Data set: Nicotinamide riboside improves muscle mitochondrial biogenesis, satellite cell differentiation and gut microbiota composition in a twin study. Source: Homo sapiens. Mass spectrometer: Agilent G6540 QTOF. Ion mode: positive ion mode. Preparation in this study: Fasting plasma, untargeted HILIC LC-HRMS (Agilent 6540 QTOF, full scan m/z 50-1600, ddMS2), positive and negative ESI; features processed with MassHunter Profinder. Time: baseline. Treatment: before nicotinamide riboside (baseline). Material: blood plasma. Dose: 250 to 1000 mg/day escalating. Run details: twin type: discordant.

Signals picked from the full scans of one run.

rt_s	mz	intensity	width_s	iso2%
689	150.076	4.5e2	8	-
689	240.154	4.4e2	8	-
689	226.121	4.0e2	10	-
690	377.326	1.7e3	64	-
690	243.209	7.9e2	6	-
690	89.060	5.8e2	10	-
690	243.137	4.7e2	6	-
690	195.185	6.6e2	16	-
690	352.315	6.4e2	8	-
690	440.381	5.4e2	12	-
690	388.254	5.1e2	17	-
690	242.220	4.6e2	12	-
690	484.410	4.2e2	8	-
691	333.299	1.1e3	21	-
691	111.092	6.4e2	22	-
691	352.322	6.2e2	4	-
691	131.162	5.7e2	16	-
691	251.153	5.4e2	6	-
691	716.546	4.0e2	6	-
691	283.281	3.9e2	4	-
692	629.503	4.5e2	27	-
692	107.070	4.3e2	5	-
692	365.345	7.9e2	10	-
692	371.327	6.1e2	21	-
692	300.289	5.4e2	15	-
693	572.451	5.0e2	6	-
693	344.227	4.3e2	15	-
693	466.375	3.9e2	18	-
693	234.098	6.9e2	11	-
693	256.177	5.2e2	7	-
693	406.200	4.6e2	4	-
693	383.399	4.2e2	8	-
694	343.296	9.1e2	18	-
694	199.180	6.2e2	7	-
694	508.542	5.7e2	7	-
694	319.286	4.4e2	9	-
695	658.510	1.4e3	42	-
695	155.117	5.7e2	7	-
695	306.279	5.6e2	20	-
695	364.306	5.5e2	8	-
695	200.201	4.0e2	5	-
695	790.587	3.9e2	7	-
695	234.221	8.8e2	13	-
695	289.293	7.3e2	23	-
695	126.110	6.4e2	9	-
695	369.347	4.7e2	6	-
695	394.315	4.7e2	7	-
695	211.171	4.6e2	8	-
695	566.570	4.3e2	10	-
695	156.138	4.1e2	13	-
696	72.044	1.1e3	8	-
696	462.321	5.7e2	16	-
696	149.023	4.8e2	7	-
696	258.206	4.6e2	9	-
696	136.075	3.9e2	6	-
697	337.322	7.1e2	8	-
697	279.159	5.8e2	22	-
697	171.102	4.9e2	5	-
697	133.076	4.4e2	16	-
697	538.537	9.3e2	16	-
697	396.357	6.8e2	7	-
697	208.170	6.6e2	7	-
697	152.117	6.1e2	7	-
697	454.373	5.2e2	13	-
697	138.055	4.5e2	6	-
697	283.177	4.0e2	4	-
698	178.123	4.6e2	5	-
698	514.420	4.0e2	7	-
698	432.280	3.9e2	17	-
698	325.200	7.8e2	13	-
698	209.165	7.1e2	9	-
698	528.433	5.6e2	12	-
698	245.192	5.2e2	10	-
698	408.330	5.1e2	12	-
698	542.424	3.9e2	10	-
699	410.348	6.1e2	15	-
699	372.346	6.1e2	23	-
699	223.988	5.7e2	16	-
699	453.345	5.6e2	23	-
699	235.131	5.3e2	11	-
699	563.467	4.4e2	10	-
699	170.152	4.0e2	10	-
700	234.223	7.8e2	13	-
700	195.185	7.3e2	13	-
700	107.071	5.7e2	7	-
700	406.204	4.8e2	12	-
700	732.547	3.9e2	23	-
700	223.216	5.9e2	5	-
700	172.134	4.9e2	36	-
700	659.509	4.5e2	9	-
700	155.115	4.0e2	16	-
701	213.198	7.1e2	6	-
701	251.187	4.8e2	5	-
701	711.211	4.1e2	8	-
701	250.180	4.1e2	8	-
701	708.506	4.1e2	10	-
701	127.086	3.9e2	9	-
701	394.165	8.5e2	24	-
701	283.173	5.1e2	9	-
701	226.123	4.8e2	7	-
701	367.375	4.8e2	15	-
701	256.265	4.2e2	7	-
701	349.293	4.1e2	15	-
702	243.207	1.0e3	11	-
702	421.353	5.2e2	10	-
703	185.165	4.9e2	8	-
703	244.263	4.7e2	27	-
703	213.141	8.4e2	17	-
703	462.326	5.8e2	5	-
703	198.184	4.7e2	6	-
704	234.221	5.9e2	5	-
704	311.186	5.6e2	8	-
704	280.237	5.4e2	21	-
704	256.173	4.7e2	4	-
704	131.081	4.8e2	4	-
704	272.257	4.7e2	8	-
704	318.316	4.6e2	7	-
704	352.322	4.5e2	7	-
705	351.333	5.6e2	7	-
705	283.281	5.5e2	6	-
705	279.162	4.3e2	7	-
706	429.336	6.9e2	6	-
706	200.165	6.1e2	17	-
706	182.985	5.7e2	5	-
706	112.039	4.9e2	48	-
706	227.176	1.6e3	5	-
706	364.308	6.1e2	5	-
706	224.130	5.9e2	4	-
706	206.190	5.2e2	14	-
706	312.162	5.2e2	12	-
706	124.039	5.0e2	13	-
706	211.170	4.6e2	7	-
707	334.308	9.6e2	10	-
707	199.181	4.4e2	5	-
707	470.390	4.3e2	8	-
707	209.201	4.2e2	11	-
707	211.143	4.2e2	7	-
708	147.983	6.1e2	41	-
708	297.246	4.1e2	6	-
708	203.064	1.0e3	46	-
708	378.330	7.6e2	10	-
708	167.117	5.6e2	17	-
708	383.397	5.6e2	6	-
708	243.136	5.1e2	13	-
708	150.076	4.7e2	13	-
708	732.544	4.3e2	6	-
709	440.386	7.3e2	10	-
709	422.348	6.2e2	35	-
709	297.241	5.3e2	20	-
709	340.281	4.6e2	6	-
709	242.223	8.3e2	10	-
709	172.956	7.5e2	7	-
709	290.285	6.4e2	9	-
709	313.328	5.2e2	9	-
709	92.933	5.1e2	21	-
709	255.206	4.6e2	20	-
709	318.025	4.5e2	11	-
709	184.143	4.0e2	8	-
710	300.202	6.9e2	27	-
710	462.320	6.1e2	16	-
710	279.159	6.0e2	9	-
710	429.340	5.8e2	15	-
711	213.144	7.7e2	7	-
711	283.176	6.1e2	8	-
711	356.073	4.2e2	9	-
711	372.350	4.1e2	15	-
711	234.220	7.2e2	3	-
711	153.102	6.0e2	6	-
711	142.122	5.1e2	16	-
711	528.436	4.4e2	8	-
711	252.125	4.4e2	9	-
711	341.136	4.2e2	6	-
712	200.163	5.4e2	10	-
712	392.288	5.1e2	7	-
712	786.204	4.2e2	9	-
712	341.358	4.1e2	13	-
712	212.144	2.0e3	59	-
712	676.677	5.5e2	20	-
712	452.357	4.5e2	9	-
712	256.228	4.4e2	8	-
713	498.402	7.3e2	21	-
713	392.341	4.6e2	6	-
714	239.082	1.2e3	35	-
714	234.222	9.4e2	12	-
714	585.476	7.5e2	26	-
714	133.077	6.2e2	9	-
714	344.231	5.8e2	9	-
714	396.358	5.7e2	6	-
714	408.333	5.2e2	20	-
714	125.090	1.1e3	23	-
714	391.342	8.6e2	39	-
714	170.125	6.3e2	13	-
714	163.131	5.8e2	2	-
714	306.277	5.0e2	18	-
714	371.323	4.5e2	7	-
714	167.154	4.4e2	27	-
714	214.142	4.0e2	4	-
714	703.537	4.0e2	20	-
715	319.283	5.9e2	35	-
715	349.295	4.7e2	6	-
